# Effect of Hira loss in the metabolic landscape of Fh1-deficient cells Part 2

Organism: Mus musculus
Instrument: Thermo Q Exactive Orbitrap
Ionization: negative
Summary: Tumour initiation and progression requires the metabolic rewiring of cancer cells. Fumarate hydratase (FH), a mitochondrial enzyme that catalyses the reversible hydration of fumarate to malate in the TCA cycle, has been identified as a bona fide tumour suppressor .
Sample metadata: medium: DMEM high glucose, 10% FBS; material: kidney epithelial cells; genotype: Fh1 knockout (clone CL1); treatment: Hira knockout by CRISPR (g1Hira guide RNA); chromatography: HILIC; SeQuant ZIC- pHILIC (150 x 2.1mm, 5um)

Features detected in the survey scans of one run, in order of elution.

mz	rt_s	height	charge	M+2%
558.065	708	3.5e5	-	-
484.099	708	3.0e5	-	-
482.597	708	2.8e5	-	-
98.974	708	2.7e5	-	-
335.080	708	2.5e5	-	-
628.558	708	2.3e5	-	-
103.040	708	2.2e5	-	-
551.100	708	2.1e5	-	-
133.014	708	2.0e5	-	-
811.123	708	1.9e5	-	-
373.000	708	1.9e5	-	-
299.015	708	1.8e5	-	-
189.052	708	1.8e5	-	-
121.051	708	1.5e5	-	-
95.976	708	1.5e5	-	-
235.014	708	1.4e5	-	-
408.078	709	1.1e6	2	-
179.062	709	5.5e5	-	-
709.175	709	5.4e5	1	-
183.974	709	5.3e5	-	-
74.025	709	4.9e5	-	-
174.947	709	4.9e5	-	-
259.022	709	4.7e5	-	-
412.075	709	4.5e5	-	-
617.061	709	3.2e5	2	-
228.957	709	2.7e5	-	-
78.958	709	2.6e5	-	-
404.054	709	2.3e5	-	-
520.064	709	2.1e5	-	-
367.065	709	2.1e5	-	-
185.057	709	1.8e5	-	-
261.038	709	1.7e5	-	-
839.145	709	1.7e5	-	-
71.014	709	1.4e5	-	-
124.040	709	1.3e5	-	-
201.017	710	8.7e5	-	-
357.000	710	7.0e5	-	-
266.968	710	5.9e5	-	-
483.043	710	5.5e5	-	-
363.034	710	5.0e5	-	-
493.027	710	4.6e5	-	-
192.018	710	3.8e5	-	-
291.084	710	3.6e5	-	-
360.016	710	2.7e5	-	-
261.008	710	2.3e5	-	-
421.117	710	2.1e5	-	-
232.010	710	2.0e5	-	-
248.957	710	2.0e5	-	-
265.148	710	1.3e5	-	-
416.967	710	1.0e5	-	-
268.916	711	6.0e5	-	-
398.956	711	5.9e5	-	-
303.036	711	5.3e5	-	-
517.113	711	4.5e5	-	-
380.027	711	3.6e5	-	-
371.015	711	3.3e5	-	-
508.988	711	3.1e5	-	-
393.095	711	1.4e5	-	-
776.075	713	3.4e5	-	-
421.065	713	3.4e5	-	-
151.522	713	3.3e5	-	-
103.004	713	3.1e5	-	-
684.053	713	3.1e5	-	-
243.028	713	2.7e5	-	-
839.093	713	2.6e5	1	-
266.958	713	2.5e5	-	-
789.141	713	1.6e5	-	-
317.028	713	1.4e5	-	-
125.097	713	1.4e5	-	-
120.981	714	1.1e5	-	-
118.051	715	4.5e5	-	-
817.111	715	4.2e5	1	-
85.030	716	5.4e5	-	-
322.045	716	2.6e5	-	-
650.039	718	1.5e5	-	-
315.013	718	1.5e5	-	-
73.029	719	7.1e5	-	-
194.997	719	2.0e5	-	-
124.007	719	1.1e5	-	-
87.045	720	1.2e6	-	-
399.010	720	4.3e5	-	-
172.025	720	1.5e5	-	-
202.120	720	1.3e5	-	-
260.089	721	8.7e5	1	-
191.020	721	7.9e5	-	-
233.078	721	7.4e5	1	-
347.040	721	4.8e5	1	-
536.096	721	4.4e5	1	-
306.990	721	3.0e5	-	-
375.034	721	2.7e5	-	-
195.051	721	1.9e5	-	-
448.005	721	1.4e5	-	-
90.971	721	1.3e5	-	-
194.906	721	1.2e5	-	-
98.025	723	8.8e5	1	-
459.032	723	6.6e5	-	-
140.012	723	4.5e5	-	-
328.938	723	1.8e5	-	-
219.062	723	1.7e5	-	-
219.164	723	1.1e5	-	-
259.022	724	2.7e5	-	-
205.160	724	1.4e5	-	-
200.986	725	1.1e6	-	-
196.895	725	8.2e5	-	-
231.027	726	3.5e5	-	-
445.017	726	2.8e5	-	-
74.991	726	2.0e5	-	-
404.054	728	1.1e6	-	-
406.035	728	4.0e5	-	-
78.956	728	3.3e5	-	-
280.036	728	1.4e5	-	-
176.927	729	1.2e6	-	-
194.921	729	8.7e5	-	-
96.964	729	7.9e5	-	-
97.974	729	7.5e5	-	-
96.985	729	5.2e5	-	-
236.903	729	5.1e5	-	-
621.976	729	4.2e5	-	-
412.870	729	2.5e5	-	-
292.974	729	1.4e5	-	-
91.996	729	1.2e5	-	-
96.996	730	1.1e6	-	-
132.946	730	1.1e6	-	-
174.947	730	1.1e6	-	-
96.944	730	1.1e6	-	-
96.977	730	9.4e5	-	-
96.978	730	9.3e5	-	-
840.309	730	8.5e5	-	-
510.859	730	6.3e5	-	-
490.881	730	5.7e5	-	-
504.011	730	4.3e5	-	-
298.046	730	1.3e5	-	-
791.321	731	9.4e5	-	-
880.785	731	6.5e5	-	-
431.036	731	5.1e5	-	-
73.233	731	3.7e5	-	-
502.030	731	2.1e5	-	-
134.943	733	4.0e5	-	-
742.332	733	3.8e5	-	-
588.859	733	2.1e5	-	-
308.058	734	9.6e5	-	-
523.999	734	9.2e5	-	-
194.978	734	5.8e5	-	-
194.874	734	4.6e5	-	-
177.001	734	2.8e5	-	-
176.872	734	2.2e5	-	-
432.857	734	1.4e5	-	-
97.048	735	2.4e5	-	-
96.892	735	1.6e5	-	-
96.962	736	1.3e6	-	-
129.039	736	2.9e5	-	-
78.952	736	1.4e5	-	-
216.928	738	9.9e5	-	-
88.040	738	6.1e5	-	-
221.060	738	3.1e5	-	-
118.951	738	3.0e5	-	-
322.045	738	2.1e5	-	-
246.073	738	2.0e5	-	-
129.056	739	4.2e5	-	-
230.991	740	5.4e5	-	-
115.039	740	4.5e5	-	-
198.918	740	2.7e5	-	-
889.299	740	1.6e5	-	-
415.846	740	1.2e5	-	-
144.066	740	1.1e5	-	-
203.067	741	4.7e5	-	-
144.111	741	3.3e5	-	-
112.986	741	1.7e5	-	-
105.019	743	2.6e5	-	-
227.202	743	1.9e5	-	-
166.051	743	1.2e5	-	-
111.020	744	2.2e5	-	-
124.040	744	1.8e5	-	-
112.999	744	1.7e5	-	-
274.141	744	1.6e5	-	-
87.045	745	1.3e6	-	-
98.967	745	6.5e5	-	-
454.977	745	3.5e5	-	-
134.061	745	3.1e5	-	-
96.996	745	3.0e5	-	-
150.980	745	2.2e5	-	-
159.066	745	2.0e5	-	-
183.082	745	2.0e5	-	-
97.041	745	1.7e5	-	-
137.024	745	1.5e5	-	-
87.009	747	1.1e6	-	-
114.993	747	3.9e5	-	-
115.018	747	3.6e5	-	-
80.965	747	3.6e5	-	-
75.009	747	2.9e5	-	-
114.969	747	2.1e5	-	-
194.917	747	1.4e5	-	-
285.135	747	1.4e5	-	-
115.017	748	5.1e5	-	-
161.046	748	2.6e5	-	-
261.038	748	2.4e5	-	-
185.082	748	2.0e5	-	-
445.053	748	1.8e5	-	-
102.020	748	1.8e5	-	-
421.006	748	1.1e5	-	-
126.031	749	3.1e5	-	-
221.182	749	2.3e5	-	-
145.051	749	2.3e5	-	-
534.805	749	2.2e5	-	-
513.823	749	1.7e5	-	-
113.061	749	1.6e5	-	-
323.029	749	1.5e5	-	-
514.825	749	1.5e5	-	-
435.119	749	1.2e5	-	-
249.171	750	2.8e5	-	-
92.022	750	1.6e5	-	-
157.051	750	1.5e5	-	-
142.051	750	1.4e5	-	-
135.082	750	1.3e5	-	-
180.067	750	1.0e5	-	-
219.185	750	1.0e5	-	-
103.004	750	1.0e5	-	-
115.040	752	5.0e5	-	-
706.815	752	2.5e5	-	-
100.041	752	1.5e5	-	-
359.015	752	1.5e5	-	-
145.123	752	1.5e5	-	-
112.040	752	1.4e5	-	-
155.071	752	1.3e5	-	-
608.838	753	4.1e5	-	-
601.989	753	2.3e5	-	-
119.035	753	1.8e5	-	-
164.072	753	1.7e5	-	-
151.040	753	1.7e5	-	-
141.092	753	1.5e5	-	-
219.164	753	1.2e5	-	-
624.803	753	1.0e5	-	-
610.800	754	7.6e5	-	-
510.860	754	6.4e5	-	-
123.902	754	1.9e5	-	-
287.995	754	1.6e5	-	-
110.025	754	1.5e5	-	-
158.082	754	1.4e5	-	-
248.973	754	1.4e5	-	-
114.056	754	1.2e5	-	-
152.986	755	8.9e5	-	-
163.062	755	2.1e5	-	-
804.791	755	1.6e5	-	-
490.882	755	9.8e4	-	-
98.025	757	8.2e5	-	-
109.041	757	3.1e5	-	-
121.041	757	2.2e5	-	-
239.060	757	1.8e5	-	-
82.030	757	1.2e5	-	-
552.953	757	1.1e5	-	-
189.052	758	8.5e5	-	-
364.945	758	6.4e5	-	-
95.025	758	1.2e5	-	-
194.900	758	1.1e5	-	-
429.021	758	1.0e5	-	-
338.989	759	1.2e6	1	6
241.012	759	7.2e5	1	-
171.103	759	2.5e5	-	-
86.025	759	1.8e5	-	-
489.994	759	1.2e5	-	-
221.150	759	1.1e5	-	-
219.185	759	1.1e5	-	-
268.916	759	1.0e5	-	-
137.036	759	9.8e4	-	-
84.009	760	8.2e5	-	-
535.038	760	7.5e5	1	-
387.010	760	4.3e5	1	-
266.959	760	2.5e5	-	-
145.062	760	2.2e5	-	-
249.150	760	1.6e5	-	-
146.046	760	1.3e5	-	-
152.535	760	1.1e5	-	-
583.047	762	9.1e5	-	-
779.001	762	3.4e5	-	-
703.006	762	1.8e5	-	-
775.193	762	1.5e5	-	-
876.979	762	1.5e5	-	-
214.071	762	1.1e5	-	-
311.098	762	1.0e5	-	-
485.070	763	8.9e5	1	-
681.024	763	4.8e5	1	-
855.173	763	2.6e5	1	-
144.054	763	2.4e5	-	-
181.072	763	1.7e5	-	-
94.038	763	1.6e5	-	-
104.035	763	1.5e5	-	-
113.036	763	1.3e5	-	-
605.029	763	1.3e5	-	-
173.104	763	1.0e5	-	-
271.105	764	9.6e5	1	-
80.965	764	3.1e5	-	-
677.216	764	2.4e5	-	-
579.238	764	2.3e5	-	-
143.035	764	1.2e5	-	-
587.031	764	1.2e5	-	-
507.051	764	1.0e5	-	-
663.026	766	8.2e5	1	4
782.984	766	2.7e5	-	-
282.522	766	2.1e5	2	-
211.134	766	1.1e5	-	-
141.265	766	1.1e5	-	-
584.050	766	1.0e5	-	-
87.045	767	1.2e6	-	-
480.982	767	4.5e5	1	-
685.008	767	2.1e5	-	-
74.991	767	1.7e5	-	-
761.003	768	3.1e5	-	-
184.002	769	5.4e5	-	-
103.999	769	3.7e5	-	-
165.019	769	3.5e5	-	-
281.979	769	1.6e5	-	-
177.092	769	1.2e5	-	-
532.842	769	1.1e5	-	-
223.028	769	9.8e4	-	-
144.067	771	1.1e5	-	-
732.048	771	1.1e5	-	-
268.997	772	1.6e5	-	-
207.103	772	1.5e5	-	-
93.019	772	1.4e5	-	-
154.087	772	1.3e5	-	-
425.081	773	6.4e5	1	10
362.051	773	5.0e5	1	-
112.052	773	3.7e5	-	-
80.965	773	3.4e5	-	-
821.897	773	2.0e5	-	-
273.013	773	1.6e5	-	-
139.007	773	1.2e5	-	-
598.949	773	1.0e5	-	-
175.036	774	8.6e5	1	-
701.944	774	7.0e5	1	-
132.030	774	6.0e5	-	-
500.973	774	5.9e5	1	-
799.921	774	1.4e5	-	-
264.474	774	1.3e5	-	-
565.961	774	1.1e5	-	-
263.475	776	1.1e6	2	-
625.936	776	4.2e5	1	20
516.973	776	2.2e5	2	-
417.021	776	1.9e5	-	-
251.165	776	1.9e5	-	-
103.040	776	1.7e5	-	-
117.056	776	1.4e5	-	-
170.997	777	1.0e6	1	-
272.000	777	8.9e5	1	-
319.044	777	3.9e5	-	-
369.977	777	2.6e5	-	-
125.097	777	1.7e5	-	-
126.500	777	1.2e5	-	-
288.132	778	8.8e5	1	-
73.029	778	5.7e5	-	-
252.491	778	1.9e5	-	-
545.969	778	1.8e5	-	-
724.916	778	1.0e5	1	-
386.109	778	1.0e5	-	-
185.118	779	1.0e5	-	-
454.977	781	8.5e5	1	6
98.025	781	8.3e5	-	-
519.052	781	7.1e5	1	-
766.020	781	4.6e5	1	-
552.954	781	1.6e5	-	-
284.268	781	1.4e5	-	-
574.936	781	1.3e5	-	-
137.024	781	1.2e5	-	-
373.101	782	1.2e6	1	-
742.070	782	1.0e6	1	6
440.133	782	6.4e5	1	-
219.563	782	6.3e5	2	-
115.040	782	5.1e5	-	-
309.507	782	3.1e5	2	-
471.078	782	2.5e5	-	-
840.047	782	1.7e5	1	-
538.110	782	1.3e5	-	-
569.054	782	1.1e5	-	-
476.959	782	1.0e5	-	-
96.009	783	4.3e5	-	-
80.965	783	3.2e5	-	-
445.016	783	2.3e5	-	-
149.009	783	1.4e5	-	-
130.095	783	1.1e5	-	-
118.999	784	1.5e5	-	-
134.895	786	5.1e5	-	-
145.062	786	4.2e5	-	-
178.051	786	2.1e5	-	-
387.093	786	1.9e5	-	-
244.059	786	1.2e5	-	-
173.082	786	1.1e5	-	-
354.975	786	1.1e5	-	-
87.045	787	1.3e6	-	-
73.029	787	5.9e5	-	-
87.009	787	5.5e5	-	-
303.084	787	3.4e5	-	-
150.971	787	2.2e5	-	-
723.921	788	3.9e5	-	-
349.055	788	2.3e5	-	-
133.087	789	1.8e5	-	-
643.117	789	1.3e5	-	-
219.186	789	1.3e5	-	-
510.861	791	2.3e5	-	-
149.097	791	1.0e5	-	-
205.035	791	1.0e5	-	-
